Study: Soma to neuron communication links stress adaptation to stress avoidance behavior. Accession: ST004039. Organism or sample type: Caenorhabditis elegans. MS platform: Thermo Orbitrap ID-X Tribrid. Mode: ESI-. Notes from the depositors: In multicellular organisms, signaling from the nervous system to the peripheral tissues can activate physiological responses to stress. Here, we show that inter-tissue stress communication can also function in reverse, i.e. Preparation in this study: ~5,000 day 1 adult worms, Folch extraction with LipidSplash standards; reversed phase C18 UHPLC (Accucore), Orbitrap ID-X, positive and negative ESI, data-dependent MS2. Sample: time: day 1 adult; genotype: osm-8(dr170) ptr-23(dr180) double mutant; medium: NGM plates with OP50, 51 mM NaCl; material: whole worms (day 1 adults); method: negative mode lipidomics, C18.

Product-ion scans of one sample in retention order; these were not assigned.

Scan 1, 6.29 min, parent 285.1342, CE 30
m/e  Intensity (%)
284.2677  100
285.2706  39
284.3505  1
285.2053  1
284.1860  1

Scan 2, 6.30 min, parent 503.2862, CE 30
m/e  Intensity (%)
59.0137  100
97.0654  44
350.8035  40
53.9843  38

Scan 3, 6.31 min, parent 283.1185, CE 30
m/e  Intensity (%)
283.2644  100
283.3469  1
283.1829  1
283.3289  1

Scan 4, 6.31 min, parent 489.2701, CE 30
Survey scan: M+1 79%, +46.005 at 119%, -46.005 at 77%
m/e  Intensity (%)
59.0139  100
61.9885  79
57.0349  64
87.0090  60
158.9763  42
127.0396  42
310.0045  37
239.0355  33

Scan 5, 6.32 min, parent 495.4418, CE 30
m/e  Intensity (%)
495.4472  100
61.9884  33
278.9339  15
297.1003  13

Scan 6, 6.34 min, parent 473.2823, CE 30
m/e  Intensity (%)
473.2834  100
59.0138  32
87.0086  11
272.7690  7

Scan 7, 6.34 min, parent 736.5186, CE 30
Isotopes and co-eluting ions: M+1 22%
m/e  Intensity (%)
736.5190  100
137.8354  5
162.9887  4

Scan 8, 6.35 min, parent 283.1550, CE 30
m/e  Intensity (%)
283.2644  100

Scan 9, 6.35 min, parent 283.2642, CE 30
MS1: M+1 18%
m/e  Intensity (%)
283.2645  100
283.3471  1

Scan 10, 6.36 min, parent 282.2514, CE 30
m/e  Intensity (%)
282.2522  100
84.9268  7
62.8252  6
113.3890  6
54.1340  6
80.3125  6
72.8060  5
95.0825  5

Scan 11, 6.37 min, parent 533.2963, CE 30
m/e  Intensity (%)
59.0138  100
100.9341  63
199.6120  62
137.3674  58
88.5953  55
242.5972  50
190.5165  50
87.4442  49
60.2377  46

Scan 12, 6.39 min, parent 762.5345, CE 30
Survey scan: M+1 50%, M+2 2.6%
m/e  Intensity (%)
762.5355  100
269.2484  77
315.1985  56
570.8669  50

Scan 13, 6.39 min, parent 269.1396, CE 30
m/e  Intensity (%)
93.9991  100

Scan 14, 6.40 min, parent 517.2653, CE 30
m/e  Intensity (%)
59.0138  100
178.1030  51
308.3358  42
69.5089  41

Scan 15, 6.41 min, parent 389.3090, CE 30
m/e  Intensity (%)
59.0139  100
87.0089  9
314.0936  6
50.0314  5

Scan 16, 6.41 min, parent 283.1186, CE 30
m/e  Intensity (%)
283.2644  100
283.3470  1
283.1982  1
282.2525  1

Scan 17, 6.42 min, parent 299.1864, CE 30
m/e  Intensity (%)
217.0035  100
299.1891  98
59.0140  75
87.0090  49
155.9444  36
113.0610  32
246.0722  29
85.0292  28

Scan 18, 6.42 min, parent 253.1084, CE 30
m/e  Intensity (%)
209.1550  100
74.0319  17
109.0589  16
196.0175  16

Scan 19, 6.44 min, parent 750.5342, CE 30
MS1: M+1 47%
m/e  Intensity (%)
750.5350  100
554.8149  1
186.7917  1
127.0358  1

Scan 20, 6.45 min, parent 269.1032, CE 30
m/e  Intensity (%)
72.9932  100
93.1163  68
113.9711  62
264.0702  58
74.9267  56

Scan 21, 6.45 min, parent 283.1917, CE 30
m/e  Intensity (%)
283.2643  100
283.1984  1
283.3466  1
283.3293  1

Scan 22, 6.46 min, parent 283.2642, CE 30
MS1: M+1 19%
m/e  Intensity (%)
283.2643  100
283.1990  1
283.3467  1

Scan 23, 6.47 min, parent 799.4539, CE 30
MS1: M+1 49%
m/e  Intensity (%)
301.2184  100
303.2338  97
799.4445  51
257.2293  37
494.5497  31
142.8278  29
753.4005  28
737.9716  28
272.7796  27
251.9838  26

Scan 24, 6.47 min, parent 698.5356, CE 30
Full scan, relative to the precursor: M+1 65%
m/e  Intensity (%)
698.5365  100
74.0247  13
598.7947  3
167.9399  2

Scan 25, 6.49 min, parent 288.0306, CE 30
m/e  Intensity (%)
59.0138  100
227.9729  13
203.9733  11
228.9806  4
185.9619  4
113.8440  2

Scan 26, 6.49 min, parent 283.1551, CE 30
m/e  Intensity (%)
283.2643  100
283.1977  1
283.3468  1

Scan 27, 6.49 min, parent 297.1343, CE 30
m/e  Intensity (%)
215.0925  100

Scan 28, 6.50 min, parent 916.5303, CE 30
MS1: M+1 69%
m/e  Intensity (%)
141.0170  100
801.8611  18
158.3555  17
140.0856  17
142.7194  17
116.8120  16
103.8243  15
241.4224  15
100.2867  13

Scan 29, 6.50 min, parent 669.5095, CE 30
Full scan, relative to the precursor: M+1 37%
m/e  Intensity (%)
669.5038  100
461.3128  19
562.7344  18
99.0978  16
173.0113  16

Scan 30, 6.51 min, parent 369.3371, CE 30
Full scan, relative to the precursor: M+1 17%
m/e  Intensity (%)
369.3419  100
323.3327  15
99.0089  14
59.0139  8
124.0433  5

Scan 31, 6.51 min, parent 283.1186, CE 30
m/e  Intensity (%)
283.2643  100
283.1980  1
282.2533  1
283.3471  1

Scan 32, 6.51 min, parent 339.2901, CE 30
m/e  Intensity (%)
339.2878  100
68.3914  8
94.4848  7
106.3154  7
99.9798  7
223.2924  6
94.2981  6

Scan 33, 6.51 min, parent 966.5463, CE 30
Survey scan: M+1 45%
m/e  Intensity (%)
141.0169  100
301.2194  7
213.8148  3
351.8307  3

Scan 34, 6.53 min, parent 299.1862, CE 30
m/e  Intensity (%)
299.1884  100
59.0139  80
87.0087  49
217.0044  36
127.0397  32
57.8945  25

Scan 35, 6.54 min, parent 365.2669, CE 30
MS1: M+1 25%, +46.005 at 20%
m/e  Intensity (%)
283.2641  100
365.2680  23
59.0139  15
122.0765  7
166.1182  6

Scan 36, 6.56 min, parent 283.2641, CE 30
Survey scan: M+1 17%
m/e  Intensity (%)
283.2642  100
283.1974  1
283.3465  1

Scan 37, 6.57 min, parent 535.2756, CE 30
m/e  Intensity (%)
264.7581  100
59.0140  97
73.0296  91
413.9276  88
126.0182  84
108.0489  76
93.0144  72

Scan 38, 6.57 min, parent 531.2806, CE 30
m/e  Intensity (%)
59.0139  100
294.9033  59
70.0515  53
87.0085  53
105.0856  49
392.1433  47
138.0287  45

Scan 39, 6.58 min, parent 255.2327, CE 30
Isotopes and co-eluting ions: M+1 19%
m/e  Intensity (%)
255.2325  100
87.0087  1

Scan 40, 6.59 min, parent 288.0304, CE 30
m/e  Intensity (%)
59.0138  100
227.9729  14
203.9732  12
185.9624  4
228.9800  3

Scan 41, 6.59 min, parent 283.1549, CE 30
m/e  Intensity (%)
283.2642  100
283.1974  1

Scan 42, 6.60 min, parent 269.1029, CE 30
m/e  Intensity (%)
72.9932  100

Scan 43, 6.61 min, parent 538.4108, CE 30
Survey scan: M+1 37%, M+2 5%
m/e  Intensity (%)
99.0086  100

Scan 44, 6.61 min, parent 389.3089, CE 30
m/e  Intensity (%)
59.0138  100
57.0346  6
97.0654  6
55.7013  5

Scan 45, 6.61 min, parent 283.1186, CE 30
m/e  Intensity (%)
283.2642  100
283.1968  1
282.2522  1

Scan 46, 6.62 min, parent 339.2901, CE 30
m/e  Intensity (%)
339.2871  100
72.8350  8
93.2756  8
93.2681  7
165.3625  7

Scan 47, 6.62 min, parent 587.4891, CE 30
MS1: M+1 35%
m/e  Intensity (%)
362.1046  100
185.0598  96
153.3648  87

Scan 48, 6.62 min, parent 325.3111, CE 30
m/e  Intensity (%)
325.3133  100
281.2487  10
235.7589  8
119.9930  7

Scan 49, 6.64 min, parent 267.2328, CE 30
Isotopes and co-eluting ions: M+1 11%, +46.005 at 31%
m/e  Intensity (%)
267.2330  100
69.0406  4

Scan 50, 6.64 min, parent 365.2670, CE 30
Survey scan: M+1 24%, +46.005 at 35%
m/e  Intensity (%)
283.2640  100
365.2681  18
59.0137  15
306.9339  13

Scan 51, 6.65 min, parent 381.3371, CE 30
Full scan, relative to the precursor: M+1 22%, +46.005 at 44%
m/e  Intensity (%)
381.3402  100
54.6930  10
52.1438  9
157.7001  9
